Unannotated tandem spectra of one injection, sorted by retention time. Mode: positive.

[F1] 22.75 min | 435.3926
154.0366,40; 171.0301,100; 417.3998,6; 418.3569,78

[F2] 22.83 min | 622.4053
184.0184,100; 185.0244,6; 239.1432,4; 265.2984,8
409.0880,6; 410.0684,12; 451.2908,11; 482.0153,9
509.1743,16; 524.4778,26; 525.5179,4; 604.5237,10
605.5724,17

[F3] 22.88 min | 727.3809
108.0865,4; 144.1633,5; 184.0726,65; 185.0763,5
227.2026,4; 235.8494,4; 313.1205,5; 369.1801,37
455.1916,4; 543.3674,13; 544.3636,9; 557.2040,16
613.2673,77; 669.3301,100

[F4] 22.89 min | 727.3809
184.1982,19; 503.3514,21; 512.2783,16; 531.0061,34
563.4544,15; 567.1935,18; 585.9337,52; 603.5050,15
607.3936,12; 628.5859,71; 629.6803,100; 666.4061,27
667.4082,70; 669.3809,87; 678.2843,20; 700.5092,20
708.4977,96; 709.5098,38

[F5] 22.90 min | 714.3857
181.0258,4; 283.1093,4; 313.1199,11; 369.1821,53
557.2062,31; 613.2684,100; 669.3309,99

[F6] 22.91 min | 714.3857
373.0571,5; 374.2691,5; 572.5768,6; 655.5370,10
669.4236,100; 670.6127,5; 696.6664,7; 697.3704,9

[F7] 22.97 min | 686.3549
184.1654,14; 262.1768,19; 270.2587,22; 417.1974,23
458.3487,58; 462.3767,35; 487.5025,21; 545.3599,45
546.2851,46; 588.5284,45; 606.7458,36; 620.4173,15
622.6262,16; 627.4086,19; 651.4990,26; 654.2970,15
668.1521,78; 669.4677,100

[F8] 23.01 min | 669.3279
181.0255,40; 182.0289,6; 189.0305,6; 227.0460,5
245.0929,11; 283.1086,17; 284.1122,9; 313.1192,39
314.1224,25; 369.1816,89; 370.1848,89; 502.1464,5
557.2053,31; 558.2081,67; 613.2670,26; 614.2712,100

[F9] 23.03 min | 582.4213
141.0691,5; 147.1163,20; 148.1197,14; 163.0153,5
175.0151,4; 239.0463,21; 240.0492,10; 296.1110,6
337.0226,93; 338.0262,60; 341.3028,5; 393.0850,58
394.0883,54; 414.0583,5; 469.1159,19; 470.1196,48
525.1783,15; 526.1824,100

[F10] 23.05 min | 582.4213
525.2282,18; 526.2137,100; 527.1935,10

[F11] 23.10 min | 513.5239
256.2165,61; 257.2135,100; 258.2382,62

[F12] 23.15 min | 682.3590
170.8833,9; 297.3698,10; 324.0303,13; 340.3411,20
399.3265,9; 483.2692,14; 494.4979,13; 540.2264,12
541.6081,26; 553.4390,11; 557.5255,26; 582.6236,10
584.7005,11; 602.5352,11; 621.2782,10; 637.3865,20
648.4594,12; 664.5341,100

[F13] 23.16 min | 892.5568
184.0728,100; 256.2627,38; 257.2658,17; 258.2716,5
393.0854,9; 525.1793,26; 581.2408,99; 636.2947,15
637.2986,46; 709.4636,21; 751.4653,5

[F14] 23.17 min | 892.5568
437.4246,6; 524.5040,6; 637.3213,25; 664.7722,6
707.8250,8; 709.6129,13; 751.6930,7; 769.5115,31
794.8496,6; 805.7480,10; 831.6613,14; 833.4646,90
834.4417,13; 849.5205,33; 856.5177,17; 860.6833,11
874.6339,100; 875.5137,8

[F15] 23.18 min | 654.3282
196.9575,25; 271.1251,15; 285.2084,16; 314.2334,21
388.0760,100; 389.1288,28; 399.3050,20; 474.9596,13
521.5341,28; 543.2663,27; 557.4850,25; 593.4064,17
612.5859,15; 618.3481,13; 623.4313,18; 636.3882,21
637.3817,43; 638.4352,29

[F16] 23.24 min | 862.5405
258.2353,17; 478.4226,22; 480.7605,19; 677.6030,62
696.6174,16; 700.6130,18; 718.4022,52; 726.4681,44
744.1034,18; 746.4430,15; 762.4442,21; 764.7407,52
775.5464,57; 803.4214,28; 818.4957,18; 819.4615,17
844.5027,100; 845.5009,30

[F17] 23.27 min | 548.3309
282.1593,5; 341.2995,100

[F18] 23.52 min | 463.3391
95.0593,6; 97.1254,15; 109.0677,12; 111.1282,12
123.0533,41; 137.0265,20; 151.1679,8; 161.0419,12
179.0373,49; 184.0773,10; 196.9642,10; 249.2462,19
267.1902,100; 341.2920,11; 392.7740,10; 418.3073,7
445.2837,39; 446.2384,48

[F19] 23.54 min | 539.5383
215.1217,8; 247.0121,14; 271.9459,15; 274.1143,7
281.9795,8; 282.9931,7; 283.9109,8; 306.3658,9
343.3578,8; 377.2872,20; 427.2661,8; 449.4194,23
467.3234,40; 481.4331,30; 503.0807,10; 506.2039,47
521.3025,100; 522.2660,86

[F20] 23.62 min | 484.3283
184.0721,6; 312.3148,5; 341.3037,25; 342.3074,21
343.3104,100

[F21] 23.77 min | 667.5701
183.9578,26; 209.1636,20; 291.1645,23; 299.2261,28
436.4332,37; 501.4388,33; 538.2792,25; 540.2709,32
543.6691,56; 562.1805,33; 569.3829,32; 570.3748,23
587.5259,38; 588.7681,32; 623.5164,60; 625.0530,100
639.6087,25; 649.4476,71

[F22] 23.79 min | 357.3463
87.0665,15; 127.1668,14; 227.2029,13; 245.2947,64
269.0009,20; 275.1036,20; 296.2262,22; 299.2791,10
339.3968,100; 340.0399,13; 341.3746,16; 357.3502,98

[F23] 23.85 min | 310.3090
293.1918,1; 310.3085,100

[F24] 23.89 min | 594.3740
341.2656,100; 453.3096,50; 464.3148,7; 482.2911,7
576.3754,10

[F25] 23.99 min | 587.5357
302.0695,9; 306.3523,13; 319.1269,11; 320.1314,24
341.3061,47; 342.3921,83; 395.2560,21; 396.2983,88
447.3743,36; 485.9635,9; 489.4038,17; 499.4462,14
527.3379,23; 542.2808,31; 545.2674,24; 555.4651,9
569.4245,100; 570.4356,30

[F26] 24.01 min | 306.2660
106.8645,2; 161.0215,2; 242.0851,2; 247.2399,3
263.7653,2; 290.2255,2; 306.2665,100

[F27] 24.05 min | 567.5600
184.0829,8; 185.0663,11; 283.7201,9; 285.2944,14
351.6591,6; 365.3631,7; 387.3411,5; 423.3868,6
424.4397,10; 426.3552,100; 427.3500,7; 477.4340,14
495.5126,36; 497.3181,6; 510.2076,6; 523.4724,6
535.4425,9; 549.5245,75

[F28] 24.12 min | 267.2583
96.1242,7; 111.1006,5; 136.0900,4; 149.1228,4
150.1890,7; 152.1995,11; 153.1909,8; 166.1588,6
249.2633,100

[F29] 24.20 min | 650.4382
184.0843,75; 184.8887,10; 341.2733,8; 366.0748,7
382.2525,10; 385.1662,9; 410.2782,8; 417.3798,5
483.4316,6; 492.4844,6; 509.9181,9; 524.3765,100
525.4254,13; 527.5679,14; 595.6328,9; 631.2039,11
632.4957,13; 633.5273,19

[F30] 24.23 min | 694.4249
428.2062,27; 430.2652,19; 454.0592,20; 486.4354,25
553.7629,34; 554.5860,25; 566.6116,30; 596.5388,52
597.4669,54; 633.1909,18; 635.6188,20; 638.6241,22
652.3941,69; 664.4758,30; 666.6600,20; 675.7664,18
676.5958,61; 677.4472,100

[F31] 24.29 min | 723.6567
184.0728,100; 185.0768,10; 301.2492,12; 337.7317,7
341.3004,13; 443.9883,7; 505.1058,7; 566.2307,7
582.4208,14; 603.5343,13; 625.5115,12; 644.1550,6
655.6216,6; 681.3605,8

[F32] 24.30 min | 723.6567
365.2748,14; 447.4728,14; 455.3217,16; 456.4010,28
457.2792,10; 566.3503,11; 582.5071,100; 583.2510,46
612.6967,11; 625.6779,34; 626.5212,18; 665.3687,16
668.5935,13; 680.3184,15; 681.5208,23; 705.4476,39
706.5616,35; 707.4777,14

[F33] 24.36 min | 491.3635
169.0410,9; 341.2835,100

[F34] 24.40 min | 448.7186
109.0649,11; 123.1040,8; 149.0546,9; 151.8525,9
162.0211,10; 179.8667,8; 184.0734,13; 194.1145,45
199.8173,9; 253.9624,10; 294.3144,100; 295.3215,15
312.2115,9; 335.3103,8; 426.2570,9; 430.3710,20

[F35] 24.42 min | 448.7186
109.1302,13; 217.0303,13; 279.1440,10; 294.3489,100
313.3429,20; 320.1953,25; 334.6647,28; 336.0958,15
354.2920,22; 377.4273,25; 379.3756,14; 389.1527,17
393.3678,15; 407.2017,24; 417.3657,17; 430.4420,67
431.3193,50; 432.3124,29

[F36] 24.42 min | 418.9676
95.0855,4; 109.1008,5; 154.1227,7; 178.0409,8
181.0254,39; 198.2213,4; 204.0567,7; 222.0667,5
233.0832,41; 320.2112,8; 401.2707,100; 401.3396,10
402.2531,9

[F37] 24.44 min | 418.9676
155.0008,20; 180.9421,100; 278.2089,32; 307.2087,67
363.3667,68

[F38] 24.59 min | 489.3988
249.1144,1; 250.1178,1; 457.3763,1; 489.4013,100

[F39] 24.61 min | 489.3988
457.3752,100; 458.2701,78; 471.5173,70; 472.4220,52

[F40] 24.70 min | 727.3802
183.9949,100; 341.3260,5; 386.0882,6; 496.4332,4
628.5591,16; 629.6224,7; 694.7476,5; 695.5739,5
706.4210,4; 708.4927,10; 709.4800,12

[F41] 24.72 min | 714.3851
374.2123,33; 414.9930,32; 447.2908,25; 448.2260,30
529.3712,38; 590.4362,27; 594.2665,45; 646.3646,27
655.4601,61; 656.5277,36; 658.5588,28; 669.2882,90
670.4730,73; 671.3898,32; 684.3230,43; 695.5331,79
696.5975,100; 697.2938,36

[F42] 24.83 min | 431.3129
208.8817,9; 210.9761,7; 318.8889,56; 320.1324,14
320.8744,100; 321.9294,11; 342.9932,5; 367.3241,4
395.3647,7; 413.2997,45; 414.2829,4

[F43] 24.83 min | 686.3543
95.0853,5; 109.1016,5; 121.0646,5; 124.9999,4
149.0441,16; 167.0547,4; 184.0728,100; 221.0824,6
225.0420,6; 285.0077,7; 341.0168,8; 341.3000,6
343.0153,9; 359.0278,9; 360.0256,6; 361.0239,10
545.3718,8

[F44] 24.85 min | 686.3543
184.0031,17; 362.3076,24; 364.1891,19; 460.1665,20
496.2100,22; 510.0634,24; 535.6838,21; 548.9464,19
588.6191,100; 625.4626,50; 627.3922,27; 628.2842,25
642.6238,41; 643.5652,46; 650.6339,21; 653.5129,15
667.5355,25; 668.4757,45

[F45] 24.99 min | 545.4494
166.1618,12; 223.1732,18; 226.0032,9; 263.3197,18
311.0637,11; 339.3529,7; 341.2409,14; 395.2967,10
443.1962,6; 447.4049,100; 448.2780,14; 463.3694,18
464.4128,16; 489.0891,10; 492.1035,19; 517.2568,24
527.4861,36; 528.4029,25

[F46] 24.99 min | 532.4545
110.0598,100; 190.0259,6; 264.0623,57; 375.1708,12
431.2332,20; 487.2958,14

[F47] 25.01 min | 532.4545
135.0886,9; 165.2135,5; 216.1738,5; 264.1303,100
265.1559,5; 266.1088,10; 338.3500,5; 360.4027,20
375.2624,10; 431.2148,10; 448.4558,6; 457.4794,9
473.2802,15; 486.5684,5; 487.3719,16; 488.3315,5
496.1969,5; 514.4722,24

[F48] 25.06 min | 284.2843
247.2066,6; 248.2173,11; 249.2266,44; 266.2445,20
267.2549,100

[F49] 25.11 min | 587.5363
322.2010,11; 392.3779,75; 425.3132,11; 437.5005,15
446.2892,11; 447.3099,33; 489.4544,78; 490.4875,10
513.3781,19; 524.2952,15; 525.4638,13; 527.3693,19
531.4039,50; 544.3398,25; 545.3306,41; 558.7867,12
569.3253,100; 570.4442,43

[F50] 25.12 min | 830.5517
183.9700,31; 672.4293,19; 673.4916,4; 794.5348,43
812.5482,100

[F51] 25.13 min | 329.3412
98.9841,100; 137.0556,7; 146.0524,6; 174.9920,23
176.9899,9; 181.0831,8; 187.1106,7; 191.8672,5
197.0770,8; 209.0961,7; 212.1008,6; 255.1199,14
268.2621,12; 311.2305,7; 311.3122,6; 312.2145,6

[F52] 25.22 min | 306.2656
278.1850,100; 289.3579,40

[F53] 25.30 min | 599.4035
219.1735,88; 220.1768,100; 221.1802,32; 344.1996,7

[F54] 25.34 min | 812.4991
184.0728,100; 207.9973,22; 266.2834,4; 282.2787,4
313.2726,15; 605.5485,5; 653.4746,5; 671.4857,5

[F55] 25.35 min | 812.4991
184.0395,10; 207.9745,10; 528.1748,9; 592.2157,6
594.4456,6; 605.6774,10; 627.5679,17; 671.5593,30
688.5491,8; 689.4189,7; 714.6012,16; 725.5126,17
751.5054,10; 752.4846,11; 753.5164,53; 769.5428,17
794.5710,100; 795.7078,9

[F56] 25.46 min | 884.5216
341.3268,5; 681.5997,8; 699.5836,28; 717.5526,9
743.6107,5; 797.5520,76; 825.5219,22; 830.6350,4
848.5668,18; 852.5787,9; 866.4641,100

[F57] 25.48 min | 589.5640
197.1397,6; 282.2454,9; 307.0223,10; 308.3136,14
363.0963,7; 392.3042,45; 393.3061,81; 448.4666,18
491.4055,7; 501.4106,9; 526.4756,11; 531.6469,9
544.5040,13; 546.2614,24; 554.4464,9; 570.7239,29
571.5119,100; 572.4567,27

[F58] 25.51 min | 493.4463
91.0473,4; 141.1276,5; 142.1309,4; 154.1222,55
171.1487,100; 319.0835,5; 325.1411,4; 418.3651,7
435.3961,13; 476.8681,4

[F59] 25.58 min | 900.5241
155.0100,7; 184.0727,100; 185.0764,8; 341.3034,35

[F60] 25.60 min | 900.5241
341.3314,8; 526.2693,4; 639.5182,5; 640.5684,23
697.5065,7; 715.5559,22; 813.5466,7; 840.6522,4
841.5814,17; 846.6465,5; 864.6072,17; 868.6222,4
881.6422,4; 882.5585,100; 883.5591,5; 900.5354,46

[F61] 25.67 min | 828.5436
183.9345,10; 741.4767,6; 792.5098,32; 810.5205,100

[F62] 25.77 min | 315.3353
159.1175,9; 187.0917,19; 201.0964,8; 203.2099,12
221.8749,9; 241.0627,16; 245.2633,7; 253.2626,8
257.2016,8; 262.2564,8; 269.2293,9; 270.2322,11
271.1326,19; 273.2240,33; 274.2673,9; 287.1424,7
297.2108,100; 298.3140,24

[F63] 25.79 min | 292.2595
164.1061,1; 177.1261,1; 217.2646,1; 222.1592,1
275.1994,3; 283.1341,1; 292.2602,100

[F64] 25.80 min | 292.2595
123.0995,8; 151.0659,7; 156.0112,5; 162.1738,8
163.1850,5; 169.0639,8; 175.9310,8; 177.1077,8
187.1073,6; 204.1479,10; 222.1192,12; 224.1845,4
232.0791,18; 247.0346,4; 257.1559,36; 264.0869,9
274.2199,100; 275.2199,91

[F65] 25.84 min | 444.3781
253.0999,4; 311.3258,8; 325.2595,5; 381.3110,49
384.2600,6; 399.2637,100; 399.9761,13; 427.4028,16
428.8871,12

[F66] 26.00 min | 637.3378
165.0308,15; 241.0619,8; 297.1245,14; 353.1870,100
525.2188,26; 581.2800,96; 637.3412,87

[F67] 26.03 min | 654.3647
183.9688,31; 209.0806,30; 277.1200,80; 295.8965,36
313.2224,30; 342.2437,65; 368.9926,42; 388.2540,35
397.3260,83; 398.2569,100; 447.4331,64; 474.3236,36
530.4265,45; 556.3585,37; 599.1834,40; 611.3703,33
613.6094,63; 636.4937,92

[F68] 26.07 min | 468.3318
294.3146,56; 295.3183,33; 296.3214,100; 312.3253,15
313.3287,11; 314.3318,37; 394.2977,14; 450.3237,19
468.3325,14

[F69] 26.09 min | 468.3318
312.3280,7; 313.3659,9; 314.3127,19; 448.3501,5
449.3738,18; 450.3409,100

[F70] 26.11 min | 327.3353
95.0852,35; 97.8861,30; 98.9838,100; 105.1230,25
120.0634,28; 151.8170,28; 217.8919,25; 246.1744,30
247.2327,31; 323.1635,26

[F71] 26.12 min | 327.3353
154.1757,6; 165.1983,5; 175.0329,13; 239.1116,7
250.9885,100; 253.2542,7; 255.2154,11; 267.2198,7
271.2425,7; 281.2596,58; 282.1920,8; 292.0920,6
299.3599,16; 309.2751,82; 310.1510,6

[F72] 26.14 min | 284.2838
247.2327,7; 248.2558,38; 249.2313,54; 266.2421,72
267.2565,100

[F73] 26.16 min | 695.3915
283.1812,33; 336.3485,37; 341.3127,40; 423.0848,35
438.3415,91; 439.2461,42; 506.3912,63; 545.4756,44
554.6983,34; 570.5448,34; 596.4258,100; 597.3817,45
598.5062,35; 637.3871,82; 638.4976,94; 659.2674,64
677.1075,36; 678.4442,41

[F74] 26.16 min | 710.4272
171.1164,4; 189.1266,8; 353.1868,20; 525.2148,5
569.4202,12; 581.2774,36; 637.3400,100; 710.4294,10

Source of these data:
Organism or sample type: Mus musculus
Mass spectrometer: LTQ Orbitrap Velos
Treatment: West Nile virus E218A mutant
Material: brain cortex
Method: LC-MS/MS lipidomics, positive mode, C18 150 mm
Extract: MPLEx chloroform/methanol, lipid phase
Time: 1 days
Strain: C57BL/6J
Project: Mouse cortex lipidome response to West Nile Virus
